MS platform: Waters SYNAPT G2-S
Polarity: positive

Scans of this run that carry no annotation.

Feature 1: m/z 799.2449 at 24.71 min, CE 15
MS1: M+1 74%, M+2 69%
top, 50-100%: 211.2006 283.2624 327.9528 540.3419 564.5249 591.5308 763.7072 797.5255 | high, 15-50%: 156.0097 184.0716 221.0797 243.1604 282.7889 391.4011 434.7233 444.7385 521.3495 524.4812 602.6434 686.2433 717.1761 724.0080 726.0215 729.5720 767.5712 768.1572 784.1565 785.7504

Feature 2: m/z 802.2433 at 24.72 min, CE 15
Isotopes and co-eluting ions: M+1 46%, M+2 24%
top, 50-100%: 140.9198 | high, 15-50%: 340.0606 594.5889 689.5181 736.1088 | mid, 4-15%: 125.1099 174.1308 207.0321 242.1353 329.9038 348.2599 354.8570 406.7968 447.2822 475.1729 512.4436 514.0818 520.5302 522.4977 638.4896 667.2603 683.7382 697.8743 701.0684 718.3171 764.0208 785.7849 799.3765

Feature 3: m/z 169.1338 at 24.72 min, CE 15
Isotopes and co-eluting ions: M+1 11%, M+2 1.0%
top, 50-100%: 168.5455 169.1383

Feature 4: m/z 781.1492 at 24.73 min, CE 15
top, 50-100%: 781.1447 | high, 15-50%: 295.2198 | mid, 4-15%: 112.8963 176.8745 227.2088 355.3346 366.3141 383.1735 393.8695 482.4226 487.3143 511.3925 523.4521 523.4716 523.4824 535.4662 580.2302 593.5240 609.1534 617.0270 774.1569 775.3928 | low, 0-4%: 227.1988 272.7935 354.8570 522.6028 528.4846 745.6011

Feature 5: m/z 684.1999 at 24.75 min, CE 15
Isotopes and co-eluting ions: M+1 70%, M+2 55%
top, 50-100%: 341.0176 | high, 15-50%: 207.0324 221.0858 266.9986 281.0493 342.0174 343.0144 355.0690 429.0890 430.0883 684.2001 | mid, 4-15%: 147.0632 147.0672 148.0667 149.0450 221.0807 222.0847 223.0651 223.0798 267.9991 268.9942 282.0501 324.9860 356.0687 357.0685 400.9823 431.0790 431.0901

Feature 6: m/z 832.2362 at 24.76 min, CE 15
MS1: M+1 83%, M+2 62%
top, 50-100%: 281.0504 355.0697 | high, 15-50%: 147.0667 207.0317 221.0851 266.9986 341.0160 356.0700 | mid, 4-15%: 149.0457 222.0862 223.0795 267.9987 282.0531 283.0489 324.9885 326.9642 343.0168 357.0664 400.9853 415.0349 429.0814 429.0912 503.1047 504.1029 832.2380 | low, 0-4%: 342.0166 400.9755 489.0559

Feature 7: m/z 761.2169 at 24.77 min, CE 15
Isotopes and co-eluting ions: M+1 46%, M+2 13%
top, 50-100%: 281.0502 282.0517 283.0502 | high, 15-50%: 147.0654 148.0649 207.0324 221.0835 222.0815 267.0005 284.0490 326.9637 341.0177 343.0161 417.0367 431.0949 432.0921 504.1052 505.1086 761.2115 | mid, 4-15%: 147.0695 223.0836 268.9976 342.0124 342.0185 344.0134 357.0645 430.0911 505.1005

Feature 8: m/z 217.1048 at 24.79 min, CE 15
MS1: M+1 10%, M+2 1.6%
top, 50-100%: 187.0845 214.0928 | high, 15-50%: 109.0896 132.9778 163.1209 176.8002

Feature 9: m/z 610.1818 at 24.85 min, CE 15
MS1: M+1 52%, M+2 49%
top, 50-100%: 266.9995 355.0701 | high, 15-50%: 147.0660 221.0843 268.0025 281.0454 281.0518 326.9634 355.0641 356.0657 357.0663 400.9832 | mid, 4-15%: 207.0348 222.0846 265.0192 268.9972 282.0518 283.0414 285.0101 299.0598 300.0670 357.0751 384.9556 401.9875 402.9767 404.8653 415.0345 610.1810

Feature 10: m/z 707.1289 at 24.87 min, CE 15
top, 50-100%: 367.1092 707.1277 | high, 15-50%: 112.8958 178.0811 327.0759 341.4163 367.1016 387.0997 523.2650 662.3942 693.1711 693.1855 | mid, 4-15%: 178.8724 262.7820 268.2629 269.8153 283.2647 312.0857 315.2291 320.3304 421.2567 609.8159 656.2053 679.5331 680.5950 682.4963 694.1730 701.1810

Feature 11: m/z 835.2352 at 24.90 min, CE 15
top, 50-100%: 221.0852 281.0511 282.0522 283.0502 355.0706 356.0685 357.0681 | high, 15-50%: 147.0671 207.0328 223.0801 266.9997 358.0705 835.2360 | mid, 4-15%: 208.0336 209.0371 222.0854 227.0443 269.0031 284.0492 299.0646 341.0221 342.0148 343.0146 344.0180 400.9857 402.9775 415.0357 549.4843

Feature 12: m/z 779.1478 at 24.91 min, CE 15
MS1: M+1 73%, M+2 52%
top, 50-100%: 779.1514 | mid, 4-15%: 218.1040 251.1916 251.8797 256.2655 320.1833 354.2829 356.7249 394.7428 509.5455 520.8661 521.4528 535.4730 537.4908 546.4766 552.4393 583.3998 600.3527 655.7076 686.8596 693.9363 721.1951 757.9257 | low, 0-4%: 177.1123 199.2514 434.1238 532.6621 535.3604

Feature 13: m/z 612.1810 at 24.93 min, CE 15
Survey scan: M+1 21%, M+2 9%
top, 50-100%: 221.0876 267.0001 268.9970 281.0530 355.0665 357.0692 | high, 15-50%: 147.0644 222.0867 223.0826 266.0203 267.9950 268.0017 269.9947 282.0574 283.0476 355.0592 356.0705 357.0559 358.0669 401.9875 402.9770 429.8832 | mid, 4-15%: 148.0661 209.0391 222.0916 298.1574 401.9791 594.3784

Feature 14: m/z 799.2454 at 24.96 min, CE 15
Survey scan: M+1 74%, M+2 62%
top, 50-100%: 157.0269 264.2334 330.1245 409.8649 446.7783 475.0046 492.3974 493.6577 514.6578 539.2153 572.7332 582.3326 585.2728 646.4019 648.1829 648.6657 731.9167 731.9815 768.5032 | high, 15-50%: 135.1164 249.1698 265.9961 270.2823 379.8697 502.4712 592.6315 676.4430 706.0729

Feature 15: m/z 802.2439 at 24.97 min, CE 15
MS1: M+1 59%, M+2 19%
top, 50-100%: 466.3699 560.2751 690.8452 718.3197 | high, 15-50%: 281.9869 283.0574 283.2615 322.7192 340.7877 350.2694 365.8537 455.6964 473.3586 519.0878 519.4402 541.6231 542.5444 566.0163 587.3408 607.0951 620.3405 665.4281 680.0130 684.0862 686.0778 756.3051 775.6550 789.3921

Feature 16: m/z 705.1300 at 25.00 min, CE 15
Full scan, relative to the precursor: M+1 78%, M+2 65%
top, 50-100%: 705.1313 | high, 15-50%: 618.2421 | mid, 4-15%: 112.0756 136.0829 176.8807 224.1650 268.9937 270.8032 307.1604 339.3405 350.1956 350.3059 384.3279 396.7560 401.3284 413.9095 431.1328 443.3466 492.0890 521.7386 532.5319 578.5532 629.9890 660.6369 668.9547 674.3470 680.5627 703.4163
